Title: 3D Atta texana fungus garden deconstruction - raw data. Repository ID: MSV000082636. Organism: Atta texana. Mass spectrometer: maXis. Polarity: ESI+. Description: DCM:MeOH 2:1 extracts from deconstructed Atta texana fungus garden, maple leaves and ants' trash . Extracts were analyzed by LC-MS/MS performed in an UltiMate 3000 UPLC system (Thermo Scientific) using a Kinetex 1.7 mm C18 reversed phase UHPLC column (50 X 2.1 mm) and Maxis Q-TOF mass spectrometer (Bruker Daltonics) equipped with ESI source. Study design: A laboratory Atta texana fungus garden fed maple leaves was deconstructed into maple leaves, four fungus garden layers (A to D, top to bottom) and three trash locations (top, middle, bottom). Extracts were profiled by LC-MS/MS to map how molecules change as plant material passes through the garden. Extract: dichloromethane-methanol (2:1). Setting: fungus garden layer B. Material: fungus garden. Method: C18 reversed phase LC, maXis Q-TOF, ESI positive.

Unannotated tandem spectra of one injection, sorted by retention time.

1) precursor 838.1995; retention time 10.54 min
838.1939 / 457
431.0854 / 127
417.0329 / 220
416.0364 / 126
415.0355 / 174
375.0802 / 107
373.0781 / 114
362.0247 / 106
361.0267 / 361
360.0300 / 187
359.0636 / 193
359.0310 / 267
358.0677 / 445
357.0689 / 999
356.0699 / 772
355.0703 / 926
302.0597 / 188
301.0600 / 645
300.0613 / 513
299.0624 / 805
287.0084 / 120
286.0125 / 106
285.0097 / 216
281.0526 / 115
242.0936 / 129
241.0937 / 417
240.0960 / 470
239.0945 / 696
227.0412 / 153
226.0455 / 112
225.0440 / 366
221.0835 / 144
169.0554 / 145
168.0571 / 119
167.0563 / 508
149.0458 / 137

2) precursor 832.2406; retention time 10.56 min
503.1075 / 49
489.0565 / 30
431.0878 / 31
430.0897 / 45
429.0894 / 126
418.9949 / 81
417.0357 / 35
416.0373 / 69
415.0366 / 190
373.0808 / 78
361.0255 / 43
360.0296 / 80
359.0290 / 294
358.0682 / 31
357.0683 / 170
356.0705 / 311
355.0699 / 999
344.9768 / 63
341.0190 / 41
301.0600 / 76
300.0623 / 163
299.0617 / 662
295.1034 / 36
286.0100 / 33
285.0100 / 125
282.0532 / 29
281.0516 / 112
241.0932 / 48
240.0961 / 105
239.0951 / 542
226.0435 / 40
225.0432 / 185
221.0843 / 102
168.0565 / 32
167.0555 / 232
149.0452 / 68

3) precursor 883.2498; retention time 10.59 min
870.5647 / 32
870.5235 / 22
869.5608 / 171
594.2751 / 98
593.2760 / 999
592.2693 / 622
591.2639 / 39
575.2654 / 101
561.2434 / 28
560.2480 / 46
534.2477 / 63
533.2573 / 531
532.2421 / 31
515.2338 / 21
473.2281 / 24
459.2207 / 50

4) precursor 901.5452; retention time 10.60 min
901.5532 / 999
886.5392 / 64
885.5426 / 72
884.5274 / 223
883.5333 / 396
851.5148 / 79
843.5397 / 58
841.5388 / 100
824.5167 / 90
823.5096 / 100
661.3024 / 51
635.2897 / 83
625.2506 / 146
623.2446 / 63
610.2734 / 69
609.2653 / 57
608.2127 / 68
607.2938 / 83
607.2273 / 188
606.2781 / 83
604.2774 / 71
596.2511 / 73
594.2847 / 113
593.2747 / 115
591.2688 / 94
576.2786 / 62
575.2659 / 96
562.2131 / 49
559.2421 / 70
558.2278 / 70
549.2562 / 90
548.2037 / 55
547.1984 / 84
520.2452 / 157
459.2079 / 65
423.3624 / 70

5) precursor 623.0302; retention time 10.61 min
623.0342 / 927
621.4124 / 142
620.3852 / 68
576.5698 / 66
558.0132 / 489
542.0028 / 94
541.0178 / 176
540.0098 / 999
479.9503 / 73
478.9919 / 67
477.9929 / 367
475.9938 / 291
456.3938 / 67
455.9923 / 160
415.9793 / 162
414.9568 / 74
413.9780 / 168
410.3573 / 67
393.9721 / 209
372.9937 / 74
354.9487 / 89
352.0190 / 73
351.9593 / 81
333.9565 / 133
331.9529 / 149
325.1903 / 69
292.9248 / 100
289.9410 / 97
285.9521 / 112
274.9371 / 95
271.9289 / 83
269.9392 / 96
261.2529 / 72
254.9187 / 71
226.9134 / 77
153.0118 / 75

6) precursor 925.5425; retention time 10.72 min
925.5380 / 762
923.5229 / 65
910.5419 / 75
909.5357 / 159
908.5347 / 388
907.5302 / 319
875.5254 / 65
658.2628 / 96
645.2708 / 64
630.2919 / 95
629.2578 / 219
628.2662 / 999
627.2554 / 600
598.2435 / 118
597.2532 / 244
583.2552 / 95
571.2515 / 103
570.2590 / 130
569.2210 / 69
568.2257 / 75
556.2409 / 61
555.2529 / 167
554.2410 / 58
553.2397 / 60
552.2502 / 76
551.2479 / 99
545.2276 / 51
543.2321 / 304
542.2267 / 720
541.2188 / 309
540.2332 / 73
539.2475 / 231
537.2547 / 48
528.2118 / 73
527.2040 / 303
285.0109 / 48

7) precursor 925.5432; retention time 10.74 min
925.5416 / 859
923.5301 / 122
909.5303 / 176
908.5446 / 292
907.5348 / 409
658.2750 / 112
657.2587 / 68
656.2608 / 83
631.2564 / 100
629.2625 / 254
628.2672 / 888
627.2535 / 647
615.2462 / 78
598.2643 / 81
597.2507 / 417
595.2217 / 87
583.2703 / 156
574.2219 / 98
570.2579 / 213
569.2505 / 69
556.2347 / 78
555.2336 / 189
552.2563 / 136
551.2369 / 146
544.2289 / 69
543.2315 / 417
542.2291 / 999
541.2255 / 374
539.2467 / 143
538.2246 / 158
537.2174 / 93
528.2369 / 75
528.1953 / 118
527.1979 / 150
522.2311 / 82
295.1734 / 87

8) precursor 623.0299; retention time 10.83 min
623.0324 / 999
621.5206 / 72
621.3982 / 95
619.4105 / 69
558.0574 / 66
558.0111 / 60
541.0200 / 54
540.0097 / 413
523.3920 / 61
477.9856 / 138
475.9920 / 110
455.9958 / 83
413.9814 / 58
412.3499 / 59
370.1091 / 77
309.2143 / 54
298.1555 / 61
212.9156 / 140
159.1158 / 56
157.1023 / 56
95.0870 / 77

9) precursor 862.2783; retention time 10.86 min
859.5377 / 20
858.6867 / 23
812.5938 / 21
386.1169 / 30
369.1270 / 27
356.0599 / 24
311.0978 / 108
257.1282 / 27
240.0855 / 22
239.0764 / 116
238.0809 / 270
237.0798 / 999
225.0488 / 42
223.0582 / 27
217.0573 / 23
181.0770 / 22
175.1331 / 23
115.1145 / 25

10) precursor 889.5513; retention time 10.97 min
889.5549 / 86
887.5657 / 172
887.4551 / 20
872.5538 / 36
827.5385 / 27
811.5347 / 26
612.2565 / 132
611.2494 / 335
610.2424 / 58
609.2790 / 40
608.2719 / 21
595.2509 / 72
594.3257 / 24
594.2426 / 288
593.2394 / 999
592.2579 / 45
591.2366 / 24
576.2736 / 25
561.2088 / 98
552.2495 / 24
551.2269 / 74
550.2116 / 21
534.2173 / 50
533.2695 / 39
533.2200 / 109
479.9508 / 21
448.0643 / 23
359.0357 / 22
265.1754 / 22
225.0408 / 23
190.9070 / 23

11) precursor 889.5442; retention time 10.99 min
887.5644 / 169
886.5470 / 40
885.6161 / 35
874.7348 / 34
872.5595 / 31
871.5506 / 52
871.5053 / 47
847.5674 / 30
795.9677 / 54
613.2564 / 45
612.2499 / 160
611.2494 / 403
610.2428 / 158
609.2535 / 76
595.2352 / 117
594.2412 / 331
593.2377 / 999
592.2666 / 86
561.2264 / 162
560.1940 / 32
551.2289 / 47
533.2170 / 310
518.2167 / 35
490.1947 / 38
487.2112 / 76
356.0762 / 38
352.9775 / 33
99.0451 / 42

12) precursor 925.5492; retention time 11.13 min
923.5264 / 336
682.2510 / 48
648.2434 / 114
647.2354 / 232
646.2312 / 437
645.2321 / 999
630.2311 / 53
629.2604 / 95
628.2206 / 93
627.2147 / 117
613.1957 / 74
601.2451 / 61
598.2150 / 86
595.2081 / 146
587.2363 / 50
586.2241 / 52
585.2069 / 47
572.2260 / 45
571.2123 / 91
569.2171 / 214
554.2196 / 60
553.2294 / 101
552.2067 / 99
551.2111 / 323
531.2114 / 62
524.2250 / 51
495.2157 / 47
297.0829 / 70
158.9631 / 49

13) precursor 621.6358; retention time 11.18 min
619.3865 / 280
618.4597 / 120
599.0546 / 109
578.0854 / 126
577.0923 / 104
575.0916 / 188
558.0144 / 275
540.0065 / 210
501.0837 / 176
499.3941 / 118
477.9855 / 253
445.0737 / 325
427.0461 / 140
416.9882 / 120
415.2175 / 126
413.9731 / 157
395.9558 / 97
389.0522 / 152
371.0476 / 294
315.0473 / 142
301.0565 / 123
300.0490 / 97
299.0667 / 155
281.0528 / 126
244.0602 / 111
227.1963 / 116
226.0414 / 251
225.0405 / 524
224.0655 / 357
223.0636 / 999
217.1598 / 132
211.1499 / 97
193.0462 / 99
189.1677 / 114
167.0473 / 106
141.1297 / 116

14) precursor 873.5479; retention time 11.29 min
873.5485 / 569
857.5948 / 21
845.5515 / 20
841.5472 / 20
597.2548 / 93
596.2569 / 293
595.2545 / 999
594.2457 / 285
537.2408 / 58
536.2314 / 154
535.2322 / 688
503.2413 / 60
133.9763 / 21

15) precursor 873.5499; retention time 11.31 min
873.5496 / 416
597.2572 / 59
596.2571 / 385
595.2533 / 999
594.2468 / 227
537.2377 / 30
536.2345 / 179
535.2332 / 531

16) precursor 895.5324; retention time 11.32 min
895.5306 / 87
618.2406 / 80
617.2359 / 179
585.2018 / 38
573.2511 / 22
543.2388 / 26
543.2108 / 30
542.2244 / 325
541.2199 / 999

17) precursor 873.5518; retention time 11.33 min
873.5514 / 376
597.2562 / 75
596.2596 / 383
595.2546 / 999
594.2441 / 241
563.2255 / 26
537.2404 / 22
536.2376 / 209
535.2326 / 669

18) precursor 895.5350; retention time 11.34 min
895.5286 / 185
891.5875 / 36
890.5678 / 22
646.4911 / 28
619.2498 / 37
618.2402 / 67
617.2387 / 198
585.2772 / 25
585.2168 / 33
581.2453 / 27
543.2328 / 48
542.2218 / 330
541.2224 / 999
536.2547 / 22
523.0178 / 25
514.2316 / 28
494.2505 / 27
461.1686 / 26
115.1137 / 27

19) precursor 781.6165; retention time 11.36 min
781.6156 / 999
779.5660 / 79
651.5001 / 51
389.0212 / 50
303.1862 / 61
284.2599 / 91
253.0698 / 67
220.2079 / 51
189.1681 / 73
185.0821 / 58
177.1188 / 58
157.0874 / 52
147.0419 / 50

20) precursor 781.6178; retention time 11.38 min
781.6140 / 999
779.4943 / 166
653.3624 / 57
439.3635 / 67
299.0714 / 59
297.0775 / 60
283.2714 / 63
273.1877 / 71
262.0521 / 57
243.2158 / 65
242.1980 / 71
189.0854 / 55
173.1509 / 73
147.1187 / 54

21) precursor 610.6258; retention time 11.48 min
566.5756 / 30
565.5667 / 88
328.3461 / 72
327.3371 / 352
311.3130 / 218
310.3086 / 771
309.3256 / 230
300.3056 / 116
299.3055 / 356
284.2949 / 27
283.2812 / 266
282.2801 / 999
281.2963 / 168
175.1489 / 22
133.1038 / 26
119.0470 / 25
97.1017 / 26

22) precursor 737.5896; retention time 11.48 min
737.5889 / 999
735.5745 / 44
599.2920 / 48
588.5431 / 49
462.3518 / 55
329.1757 / 43
318.0370 / 54
313.1338 / 42
284.2639 / 43
283.2530 / 56
269.2497 / 43
226.0509 / 46
204.0610 / 45

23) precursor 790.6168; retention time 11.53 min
744.6328 / 37
725.6129 / 34
724.6348 / 160
723.6331 / 511
722.6287 / 999
672.4323 / 30
536.4406 / 30
421.2737 / 65
420.2653 / 146
379.2845 / 30
283.2661 / 39
171.1353 / 32
120.9864 / 102

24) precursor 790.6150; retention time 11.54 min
724.6321 / 202
723.6313 / 939
723.5430 / 44
722.6223 / 999
420.2675 / 318
420.2217 / 58
402.2682 / 58
296.2289 / 64
201.1682 / 51
188.9414 / 46
176.0335 / 44
146.0204 / 59

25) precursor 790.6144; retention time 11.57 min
725.6148 / 46
724.6300 / 110
723.6292 / 414
722.6285 / 999
646.5697 / 28
421.2675 / 60
420.2744 / 251
396.2310 / 28
372.2363 / 28
147.0411 / 36
123.1227 / 29

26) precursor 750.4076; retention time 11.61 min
748.6025 / 37
713.3698 / 47
712.3965 / 153
711.3867 / 493
710.3870 / 318
709.4982 / 29
709.3788 / 999
693.3364 / 34
653.3000 / 31
648.0748 / 26
421.3721 / 28
332.1599 / 32
223.0652 / 26
193.0168 / 26
159.1114 / 33

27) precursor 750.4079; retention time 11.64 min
748.5886 / 86
712.3809 / 150
711.3828 / 423
710.3828 / 420
709.3782 / 999
409.3789 / 67
351.2074 / 54
263.1764 / 69
227.1770 / 77
157.1058 / 107
107.9699 / 64
101.0556 / 60

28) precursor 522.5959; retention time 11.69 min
522.5934 / 999
477.1708 / 41
455.9606 / 52
419.3773 / 39
378.1523 / 40
298.3466 / 97
289.0656 / 39
270.3192 / 41
258.2698 / 39

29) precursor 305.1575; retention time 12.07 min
305.1569 / 999
303.1796 / 46
303.1352 / 71
264.2370 / 79
244.1429 / 43
222.1089 / 45
198.9499 / 59
148.0778 / 59
120.0869 / 50

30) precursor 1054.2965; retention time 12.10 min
577.1246 / 57
505.1063 / 84
504.1070 / 50
503.1093 / 125
431.0863 / 122
430.0889 / 180
429.0881 / 355
419.9881 / 49
419.0000 / 65
417.0304 / 75
416.0322 / 71
415.0380 / 210
375.0760 / 75
373.0820 / 194
369.1211 / 81
361.0285 / 86
360.0317 / 106
359.0286 / 379
357.0628 / 184
356.0718 / 421
355.0684 / 988
301.0637 / 122
300.0653 / 258
299.0614 / 923
295.1011 / 204
285.0072 / 119
281.0536 / 205
241.0964 / 83
240.0943 / 159
239.0951 / 999
226.0506 / 50
225.0424 / 273
221.0826 / 165
168.0538 / 76
167.0555 / 388
149.0454 / 85
